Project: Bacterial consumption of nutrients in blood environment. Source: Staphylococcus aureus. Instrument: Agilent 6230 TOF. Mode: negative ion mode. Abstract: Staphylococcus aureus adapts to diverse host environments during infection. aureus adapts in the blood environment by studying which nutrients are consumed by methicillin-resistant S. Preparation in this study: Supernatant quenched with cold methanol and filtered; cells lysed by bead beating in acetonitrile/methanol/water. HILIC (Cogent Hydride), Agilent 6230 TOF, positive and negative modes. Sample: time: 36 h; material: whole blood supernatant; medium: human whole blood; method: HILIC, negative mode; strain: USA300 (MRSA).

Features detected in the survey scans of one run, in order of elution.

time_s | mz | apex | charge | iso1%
152 | 581.121 | 9.2e3 | - | -
152 | 348.955 | 9.1e3 | - | -
152 | 569.099 | 9.1e3 | - | -
152 | 674.251 | 9.1e3 | - | -
152 | 239.055 | 9.0e3 | - | -
152 | 259.955 | 9.0e3 | - | -
152 | 190.030 | 8.3e3 | - | -
152 | 997.641 | 8.2e3 | 1 | 75
152 | 447.201 | 8.1e3 | - | -
152 | 560.204 | 8.0e3 | - | -
152 | 816.189 | 7.9e3 | - | -
152 | 568.267 | 7.6e3 | - | -
152 | 1110.116 | 7.6e3 | - | -
152 | 531.225 | 7.5e3 | - | -
152 | 435.161 | 7.3e3 | - | -
152 | 394.857 | 7.1e3 | - | -
152 | 323.163 | 6.4e3 | - | -
152 | 208.019 | 6.4e3 | - | -
152 | 1132.100 | 6.3e3 | - | -
152 | 398.117 | 6.3e3 | - | -
153 | 485.149 | 3.2e4 | - | -
153 | 610.799 | 1.9e4 | - | -
153 | 1011.653 | 1.8e4 | 1 | 73
153 | 110.976 | 1.6e4 | - | -
153 | 517.196 | 1.6e4 | 1 | 46
153 | 407.136 | 1.5e4 | - | -
153 | 428.857 | 1.3e4 | - | -
153 | 421.142 | 1.2e4 | - | -
153 | 573.207 | 1.2e4 | - | -
153 | 537.081 | 1.2e4 | - | -
153 | 318.081 | 1.1e4 | - | -
153 | 707.306 | 1.1e4 | - | -
153 | 892.181 | 1.1e4 | - | -
153 | 750.355 | 1.0e4 | - | -
153 | 378.906 | 1.0e4 | - | -
153 | 183.001 | 9.2e3 | - | -
153 | 354.887 | 8.1e3 | - | -
153 | 259.959 | 7.1e3 | - | -
153 | 416.861 | 7.1e3 | - | -
153 | 317.954 | 6.3e3 | - | -
154 | 473.120 | 2.8e4 | - | -
154 | 565.123 | 1.4e4 | - | -
154 | 238.982 | 1.3e4 | - | -
154 | 274.913 | 1.2e4 | - | -
154 | 302.010 | 1.2e4 | - | -
154 | 278.015 | 1.1e4 | - | -
154 | 316.019 | 9.5e3 | - | -
154 | 157.013 | 9.3e3 | - | -
154 | 491.124 | 8.9e3 | - | -
154 | 350.972 | 8.4e3 | - | -
154 | 248.031 | 8.2e3 | - | -
154 | 583.115 | 7.8e3 | - | -
154 | 990.158 | 6.9e3 | - | -
154 | 737.339 | 6.3e3 | - | -
155 | 391.105 | 3.1e4 | 1 | 23
155 | 526.832 | 1.6e4 | - | -
155 | 192.954 | 1.6e4 | - | -
155 | 1026.672 | 1.2e4 | - | -
155 | 667.315 | 1.2e4 | - | -
155 | 681.326 | 9.6e3 | - | -
155 | 733.145 | 8.8e3 | - | -
155 | 533.114 | 8.4e3 | - | -
155 | 311.006 | 8.1e3 | - | -
155 | 219.964 | 7.7e3 | - | -
155 | 719.210 | 7.4e3 | - | -
155 | 573.063 | 7.3e3 | - | -
155 | 582.283 | 7.3e3 | - | -
155 | 1057.081 | 6.3e3 | - | -
156 | 476.273 | 1.6e4 | - | -
156 | 523.244 | 1.6e4 | - | -
156 | 296.035 | 8.2e3 | - | -
156 | 890.164 | 8.1e3 | - | -
156 | 744.768 | 7.3e3 | - | -
156 | 671.043 | 7.3e3 | - | -
156 | 864.726 | 6.7e3 | - | -
156 | 357.002 | 6.4e3 | - | -
157 | 574.252 | 3.2e4 | 1 | 35
157 | 553.096 | 1.1e4 | - | -
157 | 770.208 | 1.1e4 | - | -
157 | 378.917 | 1.0e4 | - | -
157 | 445.074 | 8.4e3 | - | -
157 | 579.139 | 7.1e3 | - | -
157 | 672.234 | 7.1e3 | - | -
157 | 179.047 | 6.5e3 | - | -
158 | 621.229 | 2.3e4 | - | -
158 | 746.208 | 1.7e4 | - | -
158 | 768.189 | 1.1e4 | - | -
158 | 545.157 | 8.0e3 | - | -
158 | 1084.100 | 7.0e3 | - | -
158 | 1027.672 | 6.9e3 | - | -
158 | 516.192 | 6.8e3 | - | -
158 | 314.169 | 6.3e3 | - | -
159 | 452.276 | 2.8e4 | 1 | 27
159 | 254.982 | 1.7e4 | - | -
159 | 635.166 | 1.4e4 | - | -
159 | 866.166 | 1.2e4 | - | -
159 | 277.037 | 1.0e4 | - | -
159 | 839.165 | 8.2e3 | - | -
159 | 946.729 | 7.5e3 | - | -
159 | 627.085 | 7.2e3 | - | -
159 | 964.143 | 7.0e3 | - | -
159 | 435.164 | 6.9e3 | - | -
159 | 572.238 | 6.8e3 | - | -
160 | 648.233 | 1.1e4 | - | -
160 | 539.215 | 6.5e3 | - | -
160 | 986.121 | 6.2e3 | - | -
161 | 511.940 | 8.3e3 | - | -
161 | 146.922 | 6.6e3 | - | -
162 | 145.923 | 1.9e4 | - | -
162 | 848.751 | 1.8e4 | - | -
162 | 469.140 | 1.5e4 | 1 | 33
162 | 668.795 | 1.2e4 | - | -
162 | 519.198 | 1.1e4 | - | -
162 | 619.826 | 7.4e3 | - | -
162 | 339.066 | 6.8e3 | - | -
162 | 354.883 | 6.6e3 | - | -
163 | 295.001 | 8.2e3 | - | -
164 | 160.968 | 1.9e4 | - | -
164 | 1066.928 | 7.2e3 | - | -
164 | 223.027 | 6.2e3 | - | -
165 | 750.775 | 3.1e4 | - | -
165 | 766.751 | 1.2e4 | - | -
165 | 142.927 | 9.0e3 | - | -
165 | 788.763 | 9.0e3 | - | -
165 | 1053.872 | 7.5e3 | - | -
165 | 418.080 | 7.1e3 | - | -
166 | 679.807 | 1.0e4 | - | -
166 | 516.199 | 6.8e3 | - | -
168 | 493.181 | 1.4e4 | - | -
168 | 414.882 | 7.3e3 | - | -
169 | 668.781 | 1.3e4 | - | -
169 | 548.815 | 1.3e4 | - | -
169 | 208.953 | 1.2e4 | - | -
169 | 870.735 | 9.6e3 | - | -
169 | 739.786 | 8.3e3 | - | -
169 | 581.831 | 7.6e3 | - | -
169 | 641.809 | 7.2e3 | - | -
170 | 690.779 | 1.1e4 | - | -
170 | 323.013 | 6.5e3 | - | -
171 | 554.821 | 2.8e4 | - | -
171 | 174.946 | 9.1e3 | - | -
171 | 87.007 | 8.8e3 | - | -
172 | 254.985 | 1.7e4 | - | -
172 | 772.757 | 1.3e4 | - | -
172 | 352.962 | 1.3e4 | - | -
172 | 181.031 | 1.1e4 | - | -
172 | 570.807 | 9.9e3 | - | -
172 | 507.223 | 8.4e3 | - | -
172 | 450.841 | 8.3e3 | - | -
172 | 504.157 | 7.8e3 | - | -
172 | 657.022 | 7.4e3 | - | -
172 | 387.107 | 6.7e3 | - | -
172 | 189.019 | 6.6e3 | - | -
172 | 327.022 | 6.5e3 | - | -
172 | 968.711 | 6.3e3 | - | -
173 | 537.065 | 1.6e4 | - | -
173 | 238.983 | 1.2e4 | - | -
173 | 204.982 | 1.1e4 | - | -
173 | 198.023 | 1.0e4 | - | -
173 | 447.203 | 9.2e3 | - | -
173 | 461.217 | 7.1e3 | - | -
173 | 379.086 | 7.0e3 | - | -
174 | 220.951 | 8.3e3 | - | -
174 | 788.750 | 7.3e3 | - | -
175 | 439.084 | 2.1e4 | - | -
175 | 456.845 | 1.6e4 | - | -
175 | 222.960 | 1.3e4 | - | -
175 | 592.809 | 9.0e3 | - | -
175 | 213.928 | 8.5e3 | - | -
175 | 333.050 | 7.2e3 | - | -
175 | 461.210 | 7.1e3 | - | -
175 | 218.967 | 6.7e3 | - | -
175 | 421.137 | 6.4e3 | - | -
176 | 336.887 | 2.9e4 | - | -
176 | 137.967 | 9.3e3 | - | -
176 | 259.954 | 6.4e3 | - | -
176 | 118.996 | 6.3e3 | - | -
177 | 674.781 | 1.6e4 | - | -
177 | 377.085 | 1.4e4 | - | -
177 | 248.034 | 8.6e3 | - | -
178 | 252.908 | 1.7e4 | - | -
178 | 235.991 | 9.6e3 | - | -
178 | 1038.007 | 7.8e3 | - | -
178 | 114.932 | 7.4e3 | - | -
178 | 290.910 | 6.8e3 | - | -
179 | 482.133 | 1.2e4 | - | -
179 | 197.929 | 8.1e3 | - | -
179 | 497.179 | 7.2e3 | - | -
180 | 503.154 | 1.3e4 | 1 | 50
180 | 362.949 | 7.7e3 | - | -
180 | 259.952 | 6.5e3 | - | -
180 | 794.740 | 6.4e3 | - | -
180 | 431.208 | 6.4e3 | - | -
181 | 483.156 | 1.7e4 | 1 | 30
181 | 111.005 | 9.0e3 | - | -
182 | 507.245 | 1.1e4 | - | -
182 | 1058.978 | 7.5e3 | - | -
182 | 420.127 | 7.3e3 | - | -
182 | 254.044 | 7.0e3 | - | -
183 | 699.117 | 3.1e4 | 1 | 23
